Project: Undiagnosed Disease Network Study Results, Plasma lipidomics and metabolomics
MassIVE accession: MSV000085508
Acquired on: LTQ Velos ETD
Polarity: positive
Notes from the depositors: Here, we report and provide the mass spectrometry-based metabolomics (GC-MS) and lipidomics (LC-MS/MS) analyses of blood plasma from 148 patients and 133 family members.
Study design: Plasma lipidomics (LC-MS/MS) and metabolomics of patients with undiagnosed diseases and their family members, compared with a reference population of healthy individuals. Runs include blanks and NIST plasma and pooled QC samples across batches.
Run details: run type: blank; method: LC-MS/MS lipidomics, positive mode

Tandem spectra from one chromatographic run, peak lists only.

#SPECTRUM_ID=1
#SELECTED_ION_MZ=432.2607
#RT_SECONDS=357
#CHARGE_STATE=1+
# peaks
97.077 | 0.04;
99.034 | 0.04;
113.100 | 0.06;
123.062 | 0.05;
127.083 | 0.04;
157.094 | 0.04;
169.085 | 0.04;
302.176 | 0.05;
355.177 | 0.04;
369.206 | 0.04;
381.247 | 0.04;
387.323 | 0.04;
397.102 | 0.16;
415.264 | 1.00
END

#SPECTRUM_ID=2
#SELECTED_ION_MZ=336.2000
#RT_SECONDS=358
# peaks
97.065 | 0.42;
99.044 | 0.47;
123.081 | 0.74;
137.097 | 0.37;
166.135 | 0.39;
176.170 | 0.40;
222.149 | 0.50;
225.018 | 0.37;
248.137 | 0.38;
255.822 | 0.38;
276.126 | 0.40;
276.163 | 0.38;
318.210 | 1.00;
318.245 | 0.61
END

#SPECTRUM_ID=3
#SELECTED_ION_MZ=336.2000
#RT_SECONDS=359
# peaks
97.134 | 0.17;
101.045 | 0.09;
111.072 | 0.09;
115.147 | 0.09;
141.121 | 0.08;
196.052 | 0.08;
276.167 | 0.27;
278.259 | 0.10;
279.208 | 0.09;
285.084 | 0.09;
290.206 | 0.10;
300.175 | 0.14;
318.228 | 1.00;
319.133 | 0.60
END

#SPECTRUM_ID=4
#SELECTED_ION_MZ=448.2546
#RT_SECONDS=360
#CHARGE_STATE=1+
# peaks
99.062 | 0.17;
115.095 | 0.18;
123.064 | 0.15;
125.077 | 0.11;
141.177 | 0.12;
157.014 | 0.18;
169.082 | 0.21;
318.239 | 0.30;
371.357 | 0.12;
403.202 | 0.45;
413.239 | 0.33;
429.383 | 0.14;
430.383 | 0.38;
431.272 | 1.00
END

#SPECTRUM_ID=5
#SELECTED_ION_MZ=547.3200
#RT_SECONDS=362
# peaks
417.246 | 0.22;
459.404 | 0.15;
470.261 | 0.06;
473.354 | 0.07;
485.403 | 0.09;
487.266 | 0.21;
489.265 | 0.21;
501.417 | 0.07;
503.322 | 0.10;
511.254 | 0.09;
512.306 | 0.20;
528.501 | 0.25;
529.381 | 1.00;
530.312 | 0.78
END

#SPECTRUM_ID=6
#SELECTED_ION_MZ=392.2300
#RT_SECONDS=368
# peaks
97.096 | 0.23;
99.033 | 0.24;
111.027 | 0.15;
113.010 | 0.33;
115.101 | 0.16;
123.155 | 0.14;
149.090 | 0.16;
157.146 | 0.34;
329.216 | 0.15;
332.293 | 0.17;
357.196 | 0.43;
373.391 | 0.18;
374.314 | 0.80;
375.236 | 1.00
END

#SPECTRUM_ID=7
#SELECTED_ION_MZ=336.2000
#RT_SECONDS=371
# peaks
92.002 | 0.24;
97.065 | 0.36;
99.044 | 0.36;
110.077 | 0.27;
123.080 | 0.44;
137.096 | 0.40;
164.107 | 0.38;
210.084 | 0.26;
212.861 | 0.33;
222.148 | 0.40;
287.145 | 0.26;
315.338 | 0.26;
318.213 | 1.00;
318.253 | 0.35
END

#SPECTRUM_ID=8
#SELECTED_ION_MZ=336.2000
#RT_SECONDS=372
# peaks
95.124 | 0.05;
101.083 | 0.08;
115.089 | 0.10;
123.156 | 0.12;
222.209 | 0.09;
248.296 | 0.12;
276.240 | 0.07;
278.249 | 0.10;
292.310 | 0.06;
294.277 | 0.07;
300.324 | 0.09;
301.230 | 0.11;
318.176 | 1.00;
319.178 | 0.43
END

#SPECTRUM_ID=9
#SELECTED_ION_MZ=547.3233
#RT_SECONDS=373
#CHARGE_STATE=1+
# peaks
417.345 | 0.23;
433.238 | 0.08;
459.366 | 0.12;
485.482 | 0.08;
487.358 | 0.21;
489.348 | 0.16;
501.387 | 0.12;
503.375 | 0.08;
511.213 | 0.11;
512.283 | 0.14;
528.649 | 0.24;
529.459 | 1.00;
530.365 | 0.69;
538.752 | 0.08
END

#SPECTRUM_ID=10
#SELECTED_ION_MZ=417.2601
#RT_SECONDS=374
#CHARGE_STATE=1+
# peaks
97.051 | 0.07;
99.054 | 0.11;
111.139 | 0.05;
113.077 | 0.08;
123.130 | 0.06;
155.191 | 0.06;
157.144 | 0.10;
341.166 | 0.14;
355.327 | 0.05;
358.242 | 0.09;
373.202 | 0.09;
383.299 | 0.29;
400.355 | 0.24;
401.228 | 1.00
END

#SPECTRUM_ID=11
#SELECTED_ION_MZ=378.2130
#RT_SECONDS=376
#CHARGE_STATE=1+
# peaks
97.083 | 0.48;
99.065 | 0.81;
113.029 | 0.62;
115.113 | 0.65;
123.143 | 0.31;
137.146 | 0.24;
141.082 | 0.53;
157.098 | 0.41;
248.239 | 0.55;
290.343 | 0.26;
318.207 | 0.24;
343.270 | 0.21;
360.332 | 1.00;
361.215 | 0.69
END

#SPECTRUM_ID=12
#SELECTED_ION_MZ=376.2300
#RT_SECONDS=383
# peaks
97.072 | 0.14;
99.060 | 0.35;
111.083 | 0.07;
113.008 | 0.08;
115.143 | 0.07;
123.047 | 0.08;
141.150 | 0.07;
157.063 | 0.55;
169.107 | 0.09;
299.101 | 0.08;
341.162 | 0.35;
357.380 | 0.09;
358.294 | 0.23;
359.165 | 1.00
END

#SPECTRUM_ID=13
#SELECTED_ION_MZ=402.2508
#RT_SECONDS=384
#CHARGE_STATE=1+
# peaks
123.090 | 0.02;
273.028 | 0.06;
283.240 | 0.12;
284.280 | 0.03;
329.086 | 1.00;
343.045 | 0.06;
345.268 | 0.03;
357.233 | 0.03;
359.157 | 0.03;
361.230 | 0.11;
368.232 | 0.03;
384.331 | 0.05;
385.262 | 0.29;
386.231 | 0.16
END

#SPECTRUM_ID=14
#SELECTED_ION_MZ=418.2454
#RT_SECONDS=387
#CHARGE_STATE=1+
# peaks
123.093 | 0.06;
275.120 | 0.08;
331.264 | 0.14;
342.207 | 0.06;
359.220 | 0.17;
361.256 | 0.11;
363.194 | 0.22;
373.315 | 0.10;
375.264 | 0.09;
377.262 | 0.07;
383.212 | 0.13;
401.270 | 1.00;
402.206 | 0.29;
410.714 | 0.07
END

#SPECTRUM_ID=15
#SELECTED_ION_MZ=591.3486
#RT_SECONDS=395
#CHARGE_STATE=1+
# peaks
403.221 | 0.11;
461.389 | 0.24;
477.321 | 0.07;
491.357 | 0.09;
503.460 | 0.12;
517.390 | 0.09;
531.366 | 0.23;
533.408 | 0.18;
545.241 | 0.08;
547.427 | 0.11;
556.465 | 0.08;
573.375 | 1.00;
574.438 | 0.76;
582.713 | 0.09
END

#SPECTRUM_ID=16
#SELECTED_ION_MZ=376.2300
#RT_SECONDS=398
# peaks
97.072 | 0.10;
99.101 | 0.39;
111.113 | 0.06;
113.131 | 0.07;
123.101 | 0.10;
141.092 | 0.08;
157.048 | 0.45;
169.099 | 0.07;
246.230 | 0.06;
299.192 | 0.08;
341.080 | 0.44;
357.332 | 0.07;
358.395 | 0.33;
359.214 | 1.00
END

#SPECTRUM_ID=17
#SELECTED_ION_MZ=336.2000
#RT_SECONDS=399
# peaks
97.064 | 0.38;
101.060 | 0.33;
123.081 | 0.55;
124.085 | 0.43;
138.821 | 0.34;
167.960 | 0.24;
248.209 | 0.45;
251.870 | 0.28;
268.905 | 0.32;
318.217 | 1.00
END

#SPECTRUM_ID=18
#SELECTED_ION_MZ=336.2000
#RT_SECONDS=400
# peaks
97.080 | 0.11;
115.141 | 0.11;
123.166 | 0.10;
159.105 | 0.06;
248.149 | 0.11;
276.148 | 0.21;
277.193 | 0.07;
278.306 | 0.09;
290.257 | 0.08;
294.240 | 0.08;
300.191 | 0.09;
301.180 | 0.11;
318.253 | 1.00;
319.305 | 0.53
END

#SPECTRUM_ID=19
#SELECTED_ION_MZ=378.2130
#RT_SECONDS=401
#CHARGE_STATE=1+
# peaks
97.135 | 0.36;
99.073 | 0.46;
101.117 | 0.33;
111.067 | 0.25;
113.054 | 0.31;
115.066 | 0.40;
141.035 | 0.32;
157.141 | 0.35;
248.189 | 0.39;
318.215 | 0.20;
343.087 | 0.27;
359.263 | 0.24;
360.239 | 1.00;
361.201 | 0.74
END

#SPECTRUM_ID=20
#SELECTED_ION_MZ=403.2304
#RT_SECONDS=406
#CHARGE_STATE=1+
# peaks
273.036 | 0.05;
283.236 | 0.15;
284.245 | 0.04;
327.379 | 0.03;
329.073 | 1.00;
343.168 | 0.04;
345.077 | 0.04;
347.227 | 0.03;
357.123 | 0.04;
361.290 | 0.11;
367.291 | 0.04;
384.253 | 0.05;
385.236 | 0.26;
386.154 | 0.13
END

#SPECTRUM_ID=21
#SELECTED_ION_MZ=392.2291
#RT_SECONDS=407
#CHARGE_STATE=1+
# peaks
99.053 | 0.23;
101.128 | 0.15;
113.053 | 0.31;
115.095 | 0.13;
123.017 | 0.16;
149.033 | 0.23;
150.115 | 0.12;
157.125 | 0.22;
280.157 | 0.17;
329.208 | 0.15;
357.207 | 0.37;
373.276 | 0.21;
374.325 | 0.95;
375.282 | 1.00
END

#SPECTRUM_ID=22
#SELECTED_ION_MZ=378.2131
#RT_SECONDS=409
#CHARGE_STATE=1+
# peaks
99.112 | 0.49;
101.092 | 0.23;
111.143 | 0.17;
113.131 | 0.20;
115.085 | 0.36;
123.104 | 0.36;
141.100 | 0.18;
157.156 | 0.29;
248.270 | 0.24;
318.142 | 0.20;
343.300 | 0.22;
359.315 | 0.22;
360.298 | 1.00;
361.170 | 0.57
END

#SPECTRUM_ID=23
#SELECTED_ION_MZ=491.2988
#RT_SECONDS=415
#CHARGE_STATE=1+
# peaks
113.014 | 0.13;
123.087 | 0.15;
157.074 | 0.16;
362.301 | 0.29;
392.734 | 0.28;
432.259 | 0.25;
447.362 | 0.12;
456.491 | 0.13;
457.194 | 0.21;
473.466 | 0.40;
474.391 | 1.00;
475.231 | 0.84;
483.107 | 0.09;
483.855 | 0.31
END

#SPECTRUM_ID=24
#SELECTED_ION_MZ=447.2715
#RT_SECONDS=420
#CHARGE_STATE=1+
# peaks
97.122 | 0.14;
99.065 | 0.16;
115.034 | 0.14;
141.105 | 0.19;
156.955 | 0.16;
169.010 | 0.33;
290.139 | 0.14;
318.195 | 0.24;
371.081 | 0.17;
403.248 | 0.58;
413.258 | 0.30;
430.326 | 0.58;
431.204 | 1.00;
439.734 | 0.15
END

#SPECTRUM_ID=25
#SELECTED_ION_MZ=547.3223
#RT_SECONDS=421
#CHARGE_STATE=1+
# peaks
417.273 | 0.12;
433.124 | 0.04;
447.342 | 0.05;
459.316 | 0.15;
473.389 | 0.05;
487.236 | 0.15;
489.347 | 0.13;
501.480 | 0.06;
503.461 | 0.07;
511.562 | 0.05;
512.412 | 0.07;
529.366 | 1.00;
530.379 | 0.64;
538.689 | 0.04
END

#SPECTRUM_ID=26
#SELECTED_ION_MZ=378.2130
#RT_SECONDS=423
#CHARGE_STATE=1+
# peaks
97.081 | 0.33;
99.094 | 0.68;
101.081 | 0.35;
111.139 | 0.34;
113.029 | 0.29;
115.028 | 0.43;
123.107 | 0.32;
140.999 | 0.34;
157.102 | 0.56;
248.154 | 0.33;
343.140 | 0.38;
359.362 | 0.27;
360.291 | 1.00;
361.184 | 0.99
END

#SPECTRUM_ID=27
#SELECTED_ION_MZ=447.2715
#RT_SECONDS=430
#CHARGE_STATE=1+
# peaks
99.132 | 0.18;
123.125 | 0.17;
141.145 | 0.25;
157.003 | 0.15;
169.099 | 0.24;
290.181 | 0.16;
318.290 | 0.36;
371.173 | 0.17;
403.246 | 0.58;
413.060 | 0.46;
429.377 | 0.17;
430.274 | 0.53;
431.195 | 1.00;
439.875 | 0.20
END

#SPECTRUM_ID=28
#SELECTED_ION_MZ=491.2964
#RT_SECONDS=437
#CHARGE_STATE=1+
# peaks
123.082 | 0.15;
157.125 | 0.15;
362.279 | 0.30;
403.438 | 0.16;
415.306 | 0.10;
429.455 | 0.09;
431.672 | 0.12;
432.391 | 0.19;
447.454 | 0.09;
457.341 | 0.27;
473.450 | 0.28;
474.436 | 1.00;
475.309 | 0.59;
483.814 | 0.32
END

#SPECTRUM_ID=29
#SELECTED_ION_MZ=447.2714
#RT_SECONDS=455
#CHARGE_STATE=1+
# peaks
99.093 | 0.14;
115.032 | 0.15;
141.145 | 0.27;
157.083 | 0.15;
169.076 | 0.25;
290.144 | 0.16;
318.198 | 0.24;
371.149 | 0.14;
403.160 | 0.54;
412.737 | 0.14;
413.361 | 0.18;
429.370 | 0.20;
430.384 | 0.44;
431.229 | 1.00
END

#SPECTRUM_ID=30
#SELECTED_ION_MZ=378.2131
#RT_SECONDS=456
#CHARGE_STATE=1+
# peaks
97.134 | 0.39;
99.021 | 0.53;
101.077 | 0.26;
110.926 | 0.21;
113.001 | 0.42;
115.056 | 0.38;
123.024 | 0.33;
141.071 | 0.23;
157.129 | 0.52;
248.254 | 0.20;
318.176 | 0.35;
359.384 | 0.23;
360.237 | 0.72;
361.227 | 1.00
END

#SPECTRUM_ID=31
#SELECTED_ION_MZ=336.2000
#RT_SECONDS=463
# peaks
93.108 | 0.50;
97.065 | 0.73;
99.045 | 0.92;
99.132 | 0.57;
115.075 | 0.60;
123.081 | 0.83;
131.071 | 0.49;
138.093 | 0.60;
164.984 | 0.56;
166.909 | 0.52;
184.146 | 0.53;
301.928 | 0.58;
318.211 | 1.00;
318.237 | 0.83
END

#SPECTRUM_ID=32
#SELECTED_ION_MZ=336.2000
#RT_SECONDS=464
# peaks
99.107 | 0.11;
101.080 | 0.11;
115.044 | 0.11;
123.136 | 0.07;
131.083 | 0.08;
248.202 | 0.08;
276.090 | 0.25;
278.221 | 0.08;
290.216 | 0.07;
294.279 | 0.07;
301.313 | 0.11;
308.157 | 0.07;
318.184 | 1.00;
319.199 | 0.48
END

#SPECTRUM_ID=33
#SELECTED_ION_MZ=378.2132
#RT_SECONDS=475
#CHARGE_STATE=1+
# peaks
99.067 | 0.43;
113.013 | 0.34;
115.096 | 0.42;
123.140 | 0.31;
141.125 | 0.22;
157.123 | 0.52;
195.230 | 0.25;
248.266 | 0.35;
318.018 | 0.24;
343.151 | 0.24;
359.290 | 0.21;
360.283 | 0.97;
361.176 | 0.86;
378.209 | 1.00
END

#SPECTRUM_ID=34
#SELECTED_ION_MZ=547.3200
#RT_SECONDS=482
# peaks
305.201 | 0.06;
417.307 | 0.21;
459.381 | 0.16;
473.382 | 0.06;
485.410 | 0.07;
487.260 | 0.17;
489.296 | 0.17;
501.339 | 0.07;
503.328 | 0.09;
511.251 | 0.15;
512.261 | 0.13;
528.559 | 0.25;
529.439 | 1.00;
530.353 | 0.59
END

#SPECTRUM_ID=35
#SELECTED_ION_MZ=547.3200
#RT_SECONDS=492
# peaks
417.198 | 0.29;
447.251 | 0.09;
459.374 | 0.13;
473.387 | 0.07;
485.415 | 0.08;
487.026 | 0.22;
489.243 | 0.17;
502.682 | 0.07;
503.447 | 0.10;
511.490 | 0.14;
512.350 | 0.13;
528.696 | 0.23;
529.437 | 1.00;
530.325 | 0.64
END

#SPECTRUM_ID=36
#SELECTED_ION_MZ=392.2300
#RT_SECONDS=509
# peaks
97.135 | 0.20;
99.121 | 0.20;
111.026 | 0.12;
123.114 | 0.16;
149.018 | 0.25;
157.020 | 0.19;
167.179 | 0.12;
279.166 | 0.19;
280.161 | 0.21;
329.178 | 0.15;
357.242 | 0.23;
373.456 | 0.21;
374.327 | 0.78;
375.209 | 1.00
END

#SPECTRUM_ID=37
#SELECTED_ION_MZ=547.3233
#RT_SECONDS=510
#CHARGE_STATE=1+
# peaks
359.206 | 0.10;
361.173 | 0.08;
417.196 | 0.24;
447.372 | 0.09;
459.226 | 0.18;
471.340 | 0.08;
487.248 | 0.28;
489.361 | 0.21;
501.415 | 0.11;
503.221 | 0.08;
512.291 | 0.13;
528.597 | 0.29;
529.372 | 1.00;
530.419 | 0.68
END

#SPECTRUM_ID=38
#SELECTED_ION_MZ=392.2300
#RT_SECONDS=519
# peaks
97.110 | 0.20;
99.107 | 0.23;
113.022 | 0.31;
123.150 | 0.14;
149.022 | 0.29;
150.078 | 0.14;
157.129 | 0.29;
262.150 | 0.14;
280.160 | 0.24;
329.146 | 0.14;
357.228 | 0.30;
373.320 | 0.20;
374.277 | 0.72;
375.159 | 1.00
END

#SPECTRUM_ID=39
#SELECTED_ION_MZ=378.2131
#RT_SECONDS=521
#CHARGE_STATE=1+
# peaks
97.117 | 0.40;
99.113 | 0.55;
101.096 | 0.18;
111.096 | 0.23;
113.103 | 0.26;
123.094 | 0.25;
141.055 | 0.22;
157.034 | 0.54;
248.255 | 0.29;
318.209 | 0.19;
342.136 | 0.16;
343.220 | 0.31;
360.300 | 0.86;
361.205 | 1.00
END

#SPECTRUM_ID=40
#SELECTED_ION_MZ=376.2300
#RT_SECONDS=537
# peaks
99.058 | 0.29;
113.105 | 0.09;
115.084 | 0.08;
123.154 | 0.07;
125.002 | 0.06;
141.137 | 0.06;
157.042 | 0.52;
169.146 | 0.09;
299.147 | 0.08;
313.176 | 0.08;
316.217 | 0.09;
341.150 | 0.40;
358.100 | 0.31;
359.132 | 1.00
END

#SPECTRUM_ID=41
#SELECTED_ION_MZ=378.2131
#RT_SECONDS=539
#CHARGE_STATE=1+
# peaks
97.132 | 0.33;
99.082 | 0.65;
101.048 | 0.16;
113.119 | 0.40;
115.098 | 0.35;
123.113 | 0.28;
141.151 | 0.22;
157.158 | 0.45;
195.197 | 0.21;
248.092 | 0.26;
343.243 | 0.22;
359.388 | 0.15;
360.255 | 0.85;
361.171 | 1.00
END

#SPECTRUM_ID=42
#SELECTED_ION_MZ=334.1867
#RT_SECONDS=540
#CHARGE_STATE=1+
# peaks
97.086 | 0.23;
99.066 | 0.15;
101.130 | 0.28;
109.110 | 0.15;
113.063 | 0.15;
115.107 | 0.15;
149.076 | 0.13;
157.162 | 0.16;
167.049 | 0.13;
169.084 | 0.17;
171.128 | 0.27;
215.061 | 0.15;
316.232 | 0.39;
317.229 | 1.00
END

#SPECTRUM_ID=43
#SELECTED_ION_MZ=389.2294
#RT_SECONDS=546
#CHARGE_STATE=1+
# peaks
123.145 | 0.08;
132.102 | 0.13;
149.060 | 0.16;
167.094 | 0.18;
269.210 | 0.07;
279.159 | 0.36;
301.269 | 0.07;
329.206 | 0.15;
331.263 | 0.08;
343.217 | 0.09;
353.344 | 0.12;
354.221 | 0.09;
371.307 | 1.00;
372.238 | 0.88
END

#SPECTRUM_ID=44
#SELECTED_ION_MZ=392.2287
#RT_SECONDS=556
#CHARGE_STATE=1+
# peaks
99.045 | 0.26;
113.047 | 0.29;
115.094 | 0.13;
149.014 | 0.30;
150.111 | 0.13;
157.014 | 0.27;
195.172 | 0.23;
262.098 | 0.13;
279.164 | 0.13;
280.157 | 0.23;
357.189 | 0.20;
373.439 | 0.13;
374.330 | 0.77;
375.157 | 1.00
END

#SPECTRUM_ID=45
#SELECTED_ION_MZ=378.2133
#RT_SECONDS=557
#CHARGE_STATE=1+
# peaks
97.123 | 0.40;
99.024 | 0.73;
101.104 | 0.25;
113.051 | 0.39;
115.060 | 0.49;
123.076 | 0.34;
139.127 | 0.22;
141.127 | 0.29;
157.135 | 0.52;
195.131 | 0.24;
248.142 | 0.22;
318.192 | 0.21;
360.213 | 0.84;
361.128 | 1.00
END

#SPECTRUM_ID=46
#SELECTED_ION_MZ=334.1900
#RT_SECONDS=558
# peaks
97.119 | 0.24;
101.110 | 0.23;
113.061 | 0.18;
115.083 | 0.25;
123.132 | 0.10;
149.163 | 0.17;
167.066 | 0.10;
169.127 | 0.15;
171.161 | 0.23;
271.288 | 0.10;
274.221 | 0.12;
299.214 | 0.18;
316.244 | 0.59;
317.163 | 1.00
END

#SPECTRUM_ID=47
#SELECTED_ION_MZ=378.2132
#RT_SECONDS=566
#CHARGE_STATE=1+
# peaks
97.076 | 0.29;
101.095 | 0.30;
111.037 | 0.22;
113.047 | 0.27;
115.103 | 0.38;
123.151 | 0.28;
141.146 | 0.32;
157.050 | 0.43;
248.240 | 0.27;
318.354 | 0.19;
343.262 | 0.19;
359.361 | 0.18;
360.293 | 0.78;
361.256 | 1.00
END

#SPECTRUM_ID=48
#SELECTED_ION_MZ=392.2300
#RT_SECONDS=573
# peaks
97.131 | 0.16;
99.087 | 0.19;
113.144 | 0.26;
149.017 | 0.21;
157.132 | 0.18;
169.127 | 0.10;
195.072 | 0.13;
279.186 | 0.15;
280.146 | 0.21;
329.132 | 0.12;
357.141 | 0.21;
373.312 | 0.13;
374.353 | 0.52;
375.166 | 1.00
END

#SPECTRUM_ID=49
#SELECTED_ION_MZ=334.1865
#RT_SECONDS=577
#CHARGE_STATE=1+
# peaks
97.091 | 0.27;
98.976 | 0.14;
101.038 | 0.23;
109.121 | 0.20;
113.045 | 0.22;
115.153 | 0.22;
149.064 | 0.13;
157.129 | 0.17;
167.120 | 0.22;
169.069 | 0.17;
171.023 | 0.31;
299.097 | 0.20;
316.262 | 0.52;
317.153 | 1.00
END

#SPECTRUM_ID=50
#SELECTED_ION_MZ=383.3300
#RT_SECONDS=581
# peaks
123.037 | 0.10;
137.011 | 0.09;
157.084 | 0.09;
163.156 | 0.08;
237.087 | 0.07;
239.201 | 0.08;
247.291 | 0.12;
251.093 | 0.08;
253.104 | 0.20;
295.201 | 0.18;
323.181 | 0.22;
337.244 | 0.10;
347.218 | 0.15;
365.225 | 1.00
END

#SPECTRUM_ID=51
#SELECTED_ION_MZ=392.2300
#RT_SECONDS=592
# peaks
97.117 | 0.18;
99.029 | 0.24;
113.047 | 0.31;
149.020 | 0.34;
150.018 | 0.17;
157.051 | 0.27;
195.167 | 0.24;
279.240 | 0.25;
280.203 | 0.29;
329.211 | 0.18;
357.232 | 0.36;
373.349 | 0.16;
374.256 | 0.77;
375.151 | 1.00
END

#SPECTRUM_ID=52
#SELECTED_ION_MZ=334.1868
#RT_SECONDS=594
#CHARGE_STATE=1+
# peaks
99.077 | 0.33;
101.068 | 0.28;
109.115 | 0.18;
113.018 | 0.16;
115.096 | 0.26;
123.130 | 0.15;
141.048 | 0.12;
149.110 | 0.15;
167.094 | 0.18;
169.016 | 0.20;
171.097 | 0.26;
299.183 | 0.16;
316.297 | 0.46;
317.137 | 1.00
END

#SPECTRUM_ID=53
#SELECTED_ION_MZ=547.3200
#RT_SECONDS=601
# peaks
403.306 | 0.09;
417.289 | 0.24;
459.346 | 0.16;
485.491 | 0.09;
486.781 | 0.10;
487.438 | 0.32;
489.298 | 0.16;
501.397 | 0.10;
503.341 | 0.10;
511.584 | 0.12;
512.441 | 0.20;
528.640 | 0.31;
529.453 | 1.00;
530.366 | 0.73
END

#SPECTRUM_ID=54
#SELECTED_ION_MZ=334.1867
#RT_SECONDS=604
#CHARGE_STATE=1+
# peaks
97.046 | 0.26;
99.046 | 0.18;
101.129 | 0.18;
113.051 | 0.17;
115.038 | 0.21;
149.145 | 0.23;
157.110 | 0.13;
167.178 | 0.11;
169.089 | 0.20;
171.172 | 0.20;
215.204 | 0.22;
299.196 | 0.16;
316.234 | 0.44;
317.218 | 1.00
END

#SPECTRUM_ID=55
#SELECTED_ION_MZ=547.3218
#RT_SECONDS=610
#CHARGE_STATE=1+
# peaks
245.131 | 0.07;
389.276 | 0.07;
416.660 | 0.08;
417.311 | 0.17;
459.418 | 0.12;
487.229 | 0.23;
489.238 | 0.16;
503.256 | 0.19;
511.434 | 0.11;
512.272 | 0.19;
528.808 | 0.30;
529.469 | 1.00;
530.371 | 0.68;
538.767 | 0.14
END

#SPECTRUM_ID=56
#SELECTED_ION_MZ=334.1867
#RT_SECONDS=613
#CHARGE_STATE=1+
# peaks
97.119 | 0.43;
99.127 | 0.19;
101.053 | 0.37;
109.126 | 0.21;
113.089 | 0.32;
115.131 | 0.25;
148.998 | 0.23;
157.102 | 0.27;
169.091 | 0.36;
170.983 | 0.25;
215.266 | 0.17;
299.180 | 0.27;
316.213 | 0.69;
317.150 | 1.00
END

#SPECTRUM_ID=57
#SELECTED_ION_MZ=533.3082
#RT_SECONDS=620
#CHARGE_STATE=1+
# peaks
343.298 | 0.11;
403.276 | 0.21;
419.253 | 0.09;
445.367 | 0.23;
457.357 | 0.13;
459.367 | 0.08;
473.138 | 0.33;
475.308 | 0.25;
489.250 | 0.16;
497.451 | 0.11;
498.383 | 0.19;
515.317 | 1.00;
516.289 | 0.53;
524.921 | 0.49
END

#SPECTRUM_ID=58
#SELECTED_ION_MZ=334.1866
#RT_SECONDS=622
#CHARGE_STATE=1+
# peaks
101.019 | 0.31;
111.116 | 0.17;
113.099 | 0.20;
115.105 | 0.28;
123.147 | 0.13;
149.022 | 0.24;
157.086 | 0.32;
169.142 | 0.23;
171.177 | 0.33;
215.213 | 0.23;
274.122 | 0.16;
299.179 | 0.21;
316.333 | 0.77;
317.228 | 1.00
END

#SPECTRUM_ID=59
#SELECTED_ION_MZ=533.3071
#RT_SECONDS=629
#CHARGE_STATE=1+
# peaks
403.218 | 0.26;
445.408 | 0.11;
459.412 | 0.12;
471.350 | 0.12;
473.200 | 0.27;
475.330 | 0.21;
487.394 | 0.11;
489.508 | 0.18;
497.249 | 0.11;
498.425 | 0.20;
514.502 | 0.19;
515.426 | 1.00;
516.353 | 0.52;
524.835 | 0.59
END

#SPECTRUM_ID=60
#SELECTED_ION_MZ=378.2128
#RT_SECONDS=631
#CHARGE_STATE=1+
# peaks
96.985 | 0.40;
99.048 | 0.58;
101.103 | 0.18;
111.062 | 0.24;
113.022 | 0.40;
115.068 | 0.55;
123.082 | 0.34;
141.038 | 0.33;
157.041 | 0.56;
248.111 | 0.31;
318.266 | 0.23;
343.203 | 0.28;
360.304 | 0.93;
361.213 | 1.00
END

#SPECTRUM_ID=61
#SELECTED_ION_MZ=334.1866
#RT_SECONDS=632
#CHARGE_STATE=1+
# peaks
97.032 | 0.27;
101.114 | 0.23;
109.085 | 0.13;
113.120 | 0.16;
115.028 | 0.16;
123.079 | 0.12;
148.984 | 0.13;
167.100 | 0.13;
169.104 | 0.26;
171.122 | 0.20;
215.164 | 0.20;
299.192 | 0.23;
316.144 | 0.37;
317.195 | 1.00
END

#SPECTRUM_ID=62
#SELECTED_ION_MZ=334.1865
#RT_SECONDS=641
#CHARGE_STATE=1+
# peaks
97.080 | 0.33;
99.006 | 0.28;
101.136 | 0.35;
113.001 | 0.28;
115.017 | 0.24;
139.063 | 0.14;
157.107 | 0.20;
167.162 | 0.14;
169.148 | 0.19;
171.099 | 0.42;
215.137 | 0.16;
299.109 | 0.16;
316.293 | 0.61;
317.143 | 1.00
END

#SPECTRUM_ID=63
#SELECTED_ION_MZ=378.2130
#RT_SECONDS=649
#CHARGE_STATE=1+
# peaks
97.095 | 0.52;
99.129 | 0.53;
113.118 | 0.41;
115.153 | 0.35;
123.148 | 0.24;
141.148 | 0.24;
157.004 | 0.52;
248.227 | 0.38;
318.148 | 0.36;
320.244 | 0.16;
343.149 | 0.19;
359.437 | 0.18;
360.272 | 1.00;
361.162 | 0.90
END

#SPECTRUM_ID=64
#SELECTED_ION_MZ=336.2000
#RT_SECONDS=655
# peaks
95.880 | 0.57;
97.064 | 0.92;
115.077 | 0.71;
123.080 | 0.90;
155.174 | 0.61;
203.090 | 0.63;
205.079 | 0.57;
233.787 | 0.56;
248.206 | 0.68;
259.113 | 0.52;
270.744 | 0.69;
318.170 | 0.68;
318.212 | 1.00;
318.243 | 0.86
END

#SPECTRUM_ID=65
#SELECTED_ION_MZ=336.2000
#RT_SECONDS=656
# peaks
95.109 | 0.08;
97.135 | 0.09;
98.999 | 0.11;
115.072 | 0.14;
123.144 | 0.08;
248.299 | 0.10;
276.189 | 0.21;
278.124 | 0.11;
285.096 | 0.07;
290.144 | 0.12;
292.188 | 0.15;
301.215 | 0.19;
318.234 | 1.00;
319.186 | 0.63
END

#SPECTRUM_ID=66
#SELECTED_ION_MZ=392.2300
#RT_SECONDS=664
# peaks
97.065 | 0.12;
99.044 | 0.14;
101.060 | 0.06;
113.060 | 0.11;
115.076 | 0.09;
149.024 | 1.00;
150.027 | 0.40;
167.034 | 0.14;
168.039 | 0.08;
177.840 | 0.04;
181.841 | 0.07;
211.928 | 0.05;
307.974 | 0.05;
374.286 | 0.05
END

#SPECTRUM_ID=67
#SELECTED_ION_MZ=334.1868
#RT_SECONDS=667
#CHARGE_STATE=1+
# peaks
97.136 | 0.23;
99.036 | 0.16;
101.092 | 0.29;
113.130 | 0.26;
115.084 | 0.20;
157.138 | 0.23;
167.171 | 0.13;
169.074 | 0.23;
171.095 | 0.21;
215.267 | 0.17;
274.253 | 0.14;
299.249 | 0.16;
316.262 | 0.58;
317.279 | 1.00
END

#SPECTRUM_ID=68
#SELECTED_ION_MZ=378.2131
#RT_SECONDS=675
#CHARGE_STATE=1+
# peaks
99.046 | 0.47;
101.037 | 0.15;
111.113 | 0.14;
112.989 | 0.24;
115.062 | 0.34;
123.070 | 0.27;
141.122 | 0.25;
151.175 | 0.13;
157.160 | 0.40;
248.174 | 0.20;
318.191 | 0.26;
343.163 | 0.17;
360.139 | 1.00;
361.125 | 0.83
END

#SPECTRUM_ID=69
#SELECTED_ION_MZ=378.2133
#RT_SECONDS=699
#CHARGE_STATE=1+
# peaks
97.062 | 0.43;
99.114 | 0.91;
101.108 | 0.27;
111.147 | 0.27;
115.068 | 0.39;
123.041 | 0.27;
141.117 | 0.35;
156.941 | 0.66;
248.077 | 0.53;
318.277 | 0.52;
343.254 | 0.22;
359.328 | 0.33;
360.302 | 1.00;
361.160 | 0.98
END

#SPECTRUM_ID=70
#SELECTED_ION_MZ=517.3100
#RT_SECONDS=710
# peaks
255.273 | 0.12;
269.213 | 0.12;
327.206 | 0.12;
329.163 | 0.13;
385.262 | 0.14;
387.212 | 0.27;
443.297 | 0.14;
457.242 | 0.34;
459.269 | 0.24;
473.399 | 0.12;
481.259 | 0.16;
499.218 | 1.00;
500.321 | 0.61;
508.999 | 0.12
END

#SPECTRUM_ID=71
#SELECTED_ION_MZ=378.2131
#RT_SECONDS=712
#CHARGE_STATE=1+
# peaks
97.099 | 0.30;
99.090 | 0.49;
101.121 | 0.20;
111.037 | 0.16;
115.140 | 0.42;
123.079 | 0.31;
141.176 | 0.16;
157.079 | 0.51;
248.143 | 0.17;
318.140 | 0.24;
343.194 | 0.14;
359.241 | 0.16;
360.245 | 1.00;
361.225 | 0.94
END

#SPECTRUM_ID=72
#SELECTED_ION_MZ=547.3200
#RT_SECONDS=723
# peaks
415.145 | 0.08;
417.221 | 0.26;
427.233 | 0.08;
459.278 | 0.15;
485.444 | 0.10;
487.135 | 0.23;
489.239 | 0.21;
501.392 | 0.09;
503.210 | 0.14;
511.380 | 0.10;
512.282 | 0.15;
528.516 | 0.21;
529.386 | 1.00;
530.308 | 0.73
END

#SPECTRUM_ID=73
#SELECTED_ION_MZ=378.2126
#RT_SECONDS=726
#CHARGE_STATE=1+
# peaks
95.133 | 0.13;
99.129 | 0.51;
111.088 | 0.21;
113.000 | 0.27;
115.044 | 0.41;
123.163 | 0.21;
141.141 | 0.27;
157.112 | 0.41;
195.141 | 0.14;
248.127 | 0.21;
318.188 | 0.14;
342.944 | 0.31;
360.279 | 1.00;
361.138 | 0.99
END

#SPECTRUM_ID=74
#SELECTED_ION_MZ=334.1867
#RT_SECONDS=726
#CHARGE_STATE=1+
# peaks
97.109 | 0.31;
99.079 | 0.22;
101.124 | 0.31;
113.086 | 0.21;
115.101 | 0.36;
123.151 | 0.19;
141.063 | 0.22;
157.135 | 0.20;
169.165 | 0.28;
171.212 | 0.25;
215.227 | 0.29;
299.212 | 0.21;
316.314 | 0.67;
317.147 | 1.00
END

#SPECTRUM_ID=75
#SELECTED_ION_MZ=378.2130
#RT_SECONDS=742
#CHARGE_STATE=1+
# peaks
97.089 | 0.39;
99.071 | 0.45;
111.151 | 0.23;
113.101 | 0.28;
115.084 | 0.31;
141.118 | 0.16;
157.132 | 0.37;
195.186 | 0.16;
248.250 | 0.26;
318.280 | 0.19;
342.239 | 0.15;
343.177 | 0.19;
360.371 | 0.78;
361.225 | 1.00
END

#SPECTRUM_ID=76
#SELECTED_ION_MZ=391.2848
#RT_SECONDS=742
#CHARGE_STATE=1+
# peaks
71.063 | 0.15;
113.048 | 0.42;
114.083 | 0.17;
148.986 | 1.00;
149.994 | 0.51;
167.042 | 0.17;
168.013 | 0.09;
261.159 | 0.10;
262.121 | 0.17;
279.155 | 0.47;
280.120 | 0.85;
357.161 | 0.12;
374.349 | 0.29;
375.204 | 0.29
END

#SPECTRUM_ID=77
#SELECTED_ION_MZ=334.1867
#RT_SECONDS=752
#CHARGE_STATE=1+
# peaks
97.082 | 0.15;
98.994 | 0.13;
101.050 | 0.24;
109.013 | 0.12;
113.022 | 0.16;
115.114 | 0.21;
157.041 | 0.14;
169.119 | 0.17;
171.069 | 0.20;
215.154 | 0.13;
274.226 | 0.14;
299.208 | 0.16;
316.192 | 0.43;
317.125 | 1.00
END

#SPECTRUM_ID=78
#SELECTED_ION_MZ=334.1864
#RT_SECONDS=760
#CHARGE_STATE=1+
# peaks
97.125 | 0.29;
99.091 | 0.20;
113.091 | 0.19;
115.136 | 0.24;
123.129 | 0.13;
141.018 | 0.16;
157.125 | 0.33;
167.173 | 0.19;
169.147 | 0.26;
171.133 | 0.26;
215.175 | 0.22;
299.190 | 0.23;
316.210 | 0.62;
317.183 | 1.00
END

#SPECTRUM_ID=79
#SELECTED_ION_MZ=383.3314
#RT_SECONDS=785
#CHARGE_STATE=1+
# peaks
123.027 | 0.10;
137.105 | 0.10;
157.100 | 0.11;
163.141 | 0.08;
239.128 | 0.09;
247.197 | 0.08;
253.218 | 0.17;
267.227 | 0.07;
295.100 | 0.17;
309.237 | 0.08;
323.215 | 0.24;
337.146 | 0.11;
347.217 | 0.09;
365.236 | 1.00
END

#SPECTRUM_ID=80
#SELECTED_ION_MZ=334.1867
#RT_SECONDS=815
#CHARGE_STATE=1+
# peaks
101.043 | 0.20;
109.149 | 0.14;
113.041 | 0.21;
115.120 | 0.22;
123.139 | 0.14;
149.148 | 0.15;
157.059 | 0.22;
167.097 | 0.14;
171.113 | 0.19;
203.165 | 0.15;
215.241 | 0.16;
298.910 | 0.23;
316.182 | 0.46;
317.211 | 1.00
END

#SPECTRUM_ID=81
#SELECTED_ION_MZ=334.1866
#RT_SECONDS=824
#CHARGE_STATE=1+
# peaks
97.114 | 0.23;
101.131 | 0.24;
109.113 | 0.13;
111.094 | 0.15;
113.103 | 0.25;
115.069 | 0.20;
149.022 | 0.17;
157.055 | 0.19;
169.129 | 0.30;
171.009 | 0.19;
215.082 | 0.27;
299.127 | 0.24;
316.123 | 0.36;
317.086 | 1.00
END

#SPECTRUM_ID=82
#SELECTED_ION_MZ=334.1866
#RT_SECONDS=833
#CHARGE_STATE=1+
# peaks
99.052 | 0.15;
101.115 | 0.13;
109.106 | 0.11;
113.126 | 0.19;
115.134 | 0.17;
123.092 | 0.13;
157.109 | 0.20;
167.025 | 0.16;
169.106 | 0.14;
171.053 | 0.12;
215.251 | 0.13;
299.151 | 0.19;
316.180 | 0.58;
317.133 | 1.00
END

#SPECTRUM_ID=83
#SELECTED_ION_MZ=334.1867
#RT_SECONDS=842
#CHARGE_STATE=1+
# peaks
97.117 | 0.26;
99.075 | 0.21;
101.032 | 0.26;
115.143 | 0.18;
123.139 | 0.11;
149.080 | 0.10;
157.064 | 0.20;
167.194 | 0.19;
169.107 | 0.25;
171.182 | 0.22;
215.194 | 0.25;
299.208 | 0.17;
316.214 | 0.64;
317.171 | 1.00
END

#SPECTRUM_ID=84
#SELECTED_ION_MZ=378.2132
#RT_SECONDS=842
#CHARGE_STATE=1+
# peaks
97.120 | 0.41;
99.104 | 0.53;
101.016 | 0.23;
113.112 | 0.24;
115.144 | 0.36;
123.078 | 0.25;
141.133 | 0.26;
155.149 | 0.16;
157.052 | 0.41;
248.010 | 0.35;
318.160 | 0.26;
343.255 | 0.25;
360.318 | 1.00;
361.172 | 0.91
END

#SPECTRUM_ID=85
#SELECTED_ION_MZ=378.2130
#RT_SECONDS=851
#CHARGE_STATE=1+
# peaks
97.103 | 0.59;
99.050 | 0.53;
101.094 | 0.25;
111.105 | 0.29;
113.123 | 0.23;
115.086 | 0.40;
141.152 | 0.22;
157.165 | 0.64;
195.167 | 0.21;
248.262 | 0.31;
318.231 | 0.21;
343.230 | 0.30;
360.343 | 0.98;
361.228 | 1.00
END

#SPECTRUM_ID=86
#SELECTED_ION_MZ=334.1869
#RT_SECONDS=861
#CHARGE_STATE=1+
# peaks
97.072 | 0.28;
113.051 | 0.18;
115.145 | 0.15;
123.138 | 0.09;
155.115 | 0.09;
157.048 | 0.16;
167.137 | 0.13;
169.098 | 0.25;
171.172 | 0.23;
204.147 | 0.12;
215.064 | 0.19;
299.169 | 0.28;
316.270 | 0.59;
317.155 | 1.00
END

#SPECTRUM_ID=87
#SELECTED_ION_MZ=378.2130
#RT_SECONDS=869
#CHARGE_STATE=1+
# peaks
97.082 | 0.32;
99.029 | 0.47;
113.119 | 0.25;
123.122 | 0.38;
141.096 | 0.26;
157.005 | 0.46;
195.213 | 0.17;
248.155 | 0.37;
318.329 | 0.39;
332.139 | 0.19;
342.232 | 0.16;
343.345 | 0.22;
360.306 | 1.00;
361.293 | 0.75
END

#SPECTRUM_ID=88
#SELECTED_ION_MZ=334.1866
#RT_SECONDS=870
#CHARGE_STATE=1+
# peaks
97.044 | 0.25;
99.068 | 0.16;
109.046 | 0.15;
113.100 | 0.19;
115.112 | 0.15;
149.134 | 0.13;
157.122 | 0.24;
167.060 | 0.14;
169.042 | 0.23;
171.148 | 0.15;
215.133 | 0.19;
299.113 | 0.32;
316.191 | 0.67;
317.155 | 1.00
END

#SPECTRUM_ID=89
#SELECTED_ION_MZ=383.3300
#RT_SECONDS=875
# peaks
123.036 | 0.11;
137.054 | 0.08;
157.032 | 0.09;
163.213 | 0.08;
209.124 | 0.07;
237.156 | 0.08;
247.291 | 0.10;
253.091 | 0.20;
267.175 | 0.09;
295.206 | 0.16;
323.149 | 0.23;
337.208 | 0.14;
347.244 | 0.09;
365.254 | 1.00
END

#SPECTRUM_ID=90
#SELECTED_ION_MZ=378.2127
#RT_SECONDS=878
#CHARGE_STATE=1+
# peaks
99.036 | 0.51;
101.117 | 0.24;
111.134 | 0.21;
113.077 | 0.33;
115.107 | 0.41;
123.074 | 0.24;
141.185 | 0.25;
157.147 | 0.50;
248.101 | 0.30;
318.167 | 0.22;
343.158 | 0.33;
359.417 | 0.19;
360.244 | 1.00;
361.196 | 0.93
END

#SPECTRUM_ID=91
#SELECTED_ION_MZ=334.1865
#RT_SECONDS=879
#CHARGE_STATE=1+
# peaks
97.087 | 0.34;
99.052 | 0.22;
111.103 | 0.18;
113.102 | 0.16;
115.133 | 0.21;
149.134 | 0.22;
157.074 | 0.19;
167.150 | 0.15;
169.156 | 0.21;
171.098 | 0.27;
215.130 | 0.17;
299.159 | 0.35;
316.246 | 0.67;
317.119 | 1.00
END
